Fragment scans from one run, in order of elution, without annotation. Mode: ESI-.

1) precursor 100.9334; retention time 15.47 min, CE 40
{"peaks": [[83.9307, 12], [100.9334, 999]]}

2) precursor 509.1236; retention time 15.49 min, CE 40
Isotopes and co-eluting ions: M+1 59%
{"peaks": [[73.9681, 181], [79.9570, 380], [99.9258, 909], [100.9335, 191], [105.0699, 190], [112.0695, 174], [125.0470, 186], [161.9272, 204], [177.9041, 320], [187.2069, 214], [331.8307, 241], [509.1244, 999]]}

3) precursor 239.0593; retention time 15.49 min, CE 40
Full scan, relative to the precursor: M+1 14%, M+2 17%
{"peaks": [[57.9428, 23], [74.9904, 137], [91.0217, 158], [93.0013, 97], [116.9287, 43], [149.0096, 88], [223.0292, 999]]}

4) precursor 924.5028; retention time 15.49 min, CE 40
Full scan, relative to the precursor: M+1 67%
{"peaks": [[99.9258, 61], [116.9285, 999]]}

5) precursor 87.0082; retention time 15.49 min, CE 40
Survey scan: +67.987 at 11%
{"peaks": [[79.4046, 172], [87.0084, 999]]}

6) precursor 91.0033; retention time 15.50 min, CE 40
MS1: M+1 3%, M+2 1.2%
{"peaks": [[52.5001, 433], [62.2771, 385], [65.0139, 999], [69.3312, 412], [78.7853, 423]]}

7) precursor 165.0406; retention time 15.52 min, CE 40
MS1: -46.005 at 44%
{"peaks": [[50.9643, 39], [66.0093, 75], [74.9902, 73], [93.0010, 79], [96.9691, 45], [116.9285, 52], [121.9047, 46], [149.0096, 999], [165.0407, 83]]}

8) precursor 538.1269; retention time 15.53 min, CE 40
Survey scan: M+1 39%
{"peaks": [[77.0869, 373], [99.9258, 999], [100.0393, 379], [118.9237, 475], [151.1271, 387], [265.1542, 459]]}

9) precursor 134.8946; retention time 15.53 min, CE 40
{"peaks": [[99.9257, 75], [134.8947, 999]]}

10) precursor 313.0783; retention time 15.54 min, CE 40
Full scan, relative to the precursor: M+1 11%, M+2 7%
{"peaks": [[74.9901, 360], [91.0217, 999], [93.0011, 435], [116.9275, 34], [145.9318, 33], [150.8123, 35], [210.0892, 31], [290.9541, 33]]}

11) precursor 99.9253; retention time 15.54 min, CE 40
{"peaks": [[83.9303, 11], [97.9311, 52], [99.9255, 999]]}

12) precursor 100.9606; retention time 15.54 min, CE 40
{"peaks": [[83.9304, 53], [100.9608, 999]]}

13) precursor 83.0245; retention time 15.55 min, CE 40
{"peaks": [[66.9586, 15], [68.0010, 16], [83.0247, 999]]}

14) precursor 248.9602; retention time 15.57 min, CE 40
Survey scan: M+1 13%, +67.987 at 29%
{"peaks": [[77.3050, 529], [98.0839, 601], [112.9856, 999], [121.1353, 573], [123.2963, 755], [168.4749, 620]]}

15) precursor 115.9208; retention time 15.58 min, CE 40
{"peaks": [[89.0141, 22], [97.9311, 87], [99.9257, 999]]}

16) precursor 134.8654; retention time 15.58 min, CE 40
{"peaks": [[99.9257, 442], [134.8658, 999]]}

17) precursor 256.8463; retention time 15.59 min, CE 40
{"peaks": [[99.9259, 89], [116.9286, 999]]}

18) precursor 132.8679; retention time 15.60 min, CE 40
{"peaks": [[65.0139, 22], [81.9511, 6], [91.0297, 10], [97.9311, 22], [106.0409, 12], [132.8680, 999]]}

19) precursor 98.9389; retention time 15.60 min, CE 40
{"peaks": [[53.0067, 17], [98.9389, 999]]}

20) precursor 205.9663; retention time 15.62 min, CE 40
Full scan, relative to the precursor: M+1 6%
{"peaks": [[92.0802, 243], [99.9259, 578], [104.9226, 61], [106.0410, 999], [109.9340, 305], [122.8673, 67], [156.1936, 62]]}

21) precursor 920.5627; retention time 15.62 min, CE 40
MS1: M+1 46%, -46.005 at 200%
{"peaks": [[71.9335, 247], [112.9856, 999], [116.9286, 303], [314.9251, 284], [352.9465, 325], [404.7090, 341], [422.8573, 284]]}

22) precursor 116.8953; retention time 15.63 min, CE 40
{"peaks": [[99.9258, 999]]}

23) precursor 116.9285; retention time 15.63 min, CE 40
{"peaks": [[99.9258, 359], [100.9258, 11], [116.9286, 999]]}

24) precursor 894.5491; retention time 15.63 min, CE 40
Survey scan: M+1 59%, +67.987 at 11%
{"peaks": [[73.9730, 166], [112.9792, 173], [112.9861, 999], [114.9349, 188], [303.2980, 178], [546.1257, 188], [555.6793, 200], [735.4039, 184], [753.4427, 188]]}

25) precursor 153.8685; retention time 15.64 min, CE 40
{"peaks": [[56.2180, 38], [67.3529, 42], [82.1742, 35], [84.0964, 36], [105.5496, 35], [123.8839, 35], [153.8688, 999]]}

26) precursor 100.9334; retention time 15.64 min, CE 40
{"peaks": [[83.9304, 11], [100.9334, 999]]}

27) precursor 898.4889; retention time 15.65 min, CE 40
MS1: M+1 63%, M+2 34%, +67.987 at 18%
{"peaks": [[99.9259, 60], [116.9285, 999]]}

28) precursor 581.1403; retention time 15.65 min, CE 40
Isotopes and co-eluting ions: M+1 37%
{"peaks": [[74.9902, 126], [79.0465, 71], [85.0399, 64], [91.0218, 442], [92.0807, 284], [93.0010, 102], [117.9067, 74], [130.8417, 73], [149.0088, 112], [165.0423, 77], [223.0292, 999]]}

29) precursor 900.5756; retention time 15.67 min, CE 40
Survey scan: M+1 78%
{"peaks": [[78.9585, 48], [85.1058, 41], [99.9259, 52], [116.9285, 999], [117.9290, 232], [118.9271, 73], [303.2338, 79], [329.2495, 54], [350.0120, 45], [518.6157, 49], [840.5620, 90]]}

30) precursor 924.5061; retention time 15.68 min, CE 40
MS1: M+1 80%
{"peaks": [[99.9255, 40], [104.9770, 23], [116.9286, 999], [117.9278, 25], [164.9203, 27], [182.0418, 20], [184.9955, 26], [236.1154, 22], [531.4739, 35]]}

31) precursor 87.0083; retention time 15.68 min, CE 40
{"peaks": [[52.6749, 251], [53.5685, 256], [56.2513, 215], [75.9534, 279], [77.6803, 245], [87.0084, 999]]}

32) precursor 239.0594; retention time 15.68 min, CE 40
{"peaks": [[74.9903, 171], [91.0217, 165], [93.0012, 157], [149.0096, 92], [206.9968, 51], [223.0290, 999]]}

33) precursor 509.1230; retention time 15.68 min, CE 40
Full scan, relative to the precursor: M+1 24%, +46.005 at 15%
{"peaks": [[79.9570, 377], [91.9785, 177], [99.9257, 999], [177.9027, 186], [177.9353, 197], [198.0347, 184], [343.2303, 183], [372.6800, 198], [407.2150, 230], [488.4577, 171], [509.1240, 711]]}

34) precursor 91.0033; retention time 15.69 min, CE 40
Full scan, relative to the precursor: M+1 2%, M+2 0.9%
{"peaks": [[50.0029, 385], [58.9088, 245], [65.0139, 999], [74.9628, 247], [81.9303, 254]]}

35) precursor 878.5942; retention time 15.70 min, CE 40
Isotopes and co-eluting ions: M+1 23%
{"peaks": [[183.0584, 853], [189.1948, 693], [268.9835, 749], [281.2496, 803], [283.2649, 810], [420.3406, 842], [586.5424, 974], [640.5506, 999], [830.4518, 740]]}

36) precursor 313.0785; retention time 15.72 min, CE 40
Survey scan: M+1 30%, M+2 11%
{"peaks": [[74.9904, 413], [91.0217, 999], [93.0010, 397], [99.9250, 45], [115.9211, 44], [116.9285, 37], [155.1226, 38], [236.9157, 41], [251.2659, 41]]}

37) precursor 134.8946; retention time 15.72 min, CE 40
{"peaks": [[99.9257, 80], [134.8947, 999]]}

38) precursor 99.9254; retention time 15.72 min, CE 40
{"peaks": [[59.0450, 6], [72.8787, 7], [97.9312, 68], [99.9258, 999]]}

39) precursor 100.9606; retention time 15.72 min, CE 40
{"peaks": [[83.9304, 41], [100.9608, 999]]}

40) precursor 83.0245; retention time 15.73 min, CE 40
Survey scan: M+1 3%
{"peaks": [[68.0009, 24], [83.0247, 999]]}

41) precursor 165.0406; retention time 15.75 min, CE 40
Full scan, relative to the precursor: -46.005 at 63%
{"peaks": [[61.0134, 37], [66.0091, 184], [74.9902, 58], [82.0410, 56], [91.0218, 94], [93.0013, 47], [116.9285, 62], [118.9259, 44], [121.0299, 67], [122.8807, 41], [142.0127, 41], [149.0097, 999], [165.0408, 86]]}

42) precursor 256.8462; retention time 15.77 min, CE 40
{"peaks": [[99.9259, 83], [116.9287, 999]]}

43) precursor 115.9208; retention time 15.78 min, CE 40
{"peaks": [[97.9311, 84], [99.9258, 999]]}

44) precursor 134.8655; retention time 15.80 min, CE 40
{"peaks": [[99.9258, 593], [134.8660, 999]]}

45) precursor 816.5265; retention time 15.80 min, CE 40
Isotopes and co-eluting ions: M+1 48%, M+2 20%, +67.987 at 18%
{"peaks": [[279.2367, 690], [303.2333, 853], [375.2479, 607], [510.3727, 557], [723.2236, 535], [730.3976, 543], [766.5314, 999]]}

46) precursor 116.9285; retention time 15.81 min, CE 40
{"peaks": [[99.9258, 342], [100.9259, 16], [116.9286, 999]]}

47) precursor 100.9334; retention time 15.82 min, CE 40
{"peaks": [[83.9303, 18], [92.0801, 5], [100.9334, 999]]}

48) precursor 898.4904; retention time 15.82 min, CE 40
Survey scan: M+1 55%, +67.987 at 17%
{"peaks": [[99.9258, 56], [116.9285, 999]]}

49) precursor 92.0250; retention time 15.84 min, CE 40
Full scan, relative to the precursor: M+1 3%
{"peaks": [[65.0139, 999], [92.0250, 640]]}

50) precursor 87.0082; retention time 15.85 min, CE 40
{"peaks": [[52.5174, 244], [54.7198, 271], [57.4559, 265], [65.1625, 299], [67.0496, 314], [75.4452, 255], [77.8552, 272], [78.1342, 261], [87.0085, 999]]}

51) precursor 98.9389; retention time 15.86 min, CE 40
{"peaks": [[97.9312, 610], [98.9068, 105], [98.9390, 999], [99.0198, 36]]}

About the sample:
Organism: Canis lupus familiaris
Acquired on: Thermo Q Exactive Orbitrap
Study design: Serum metabolomes of diabetic dogs were compared with breed-matched healthy control dogs to test whether they resemble human type 1 diabetes. Untargeted LC-MS was run in positive and negative ion modes.
Preparation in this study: Serum (100 µL) precipitated with 8:1:1 acetonitrile:methanol:acetone, dried, reconstituted in 0.1% formic acid; reversed-phase C18-PFP UHPLC, Q Exactive Orbitrap, positive and negative ESI separate injections.
Sample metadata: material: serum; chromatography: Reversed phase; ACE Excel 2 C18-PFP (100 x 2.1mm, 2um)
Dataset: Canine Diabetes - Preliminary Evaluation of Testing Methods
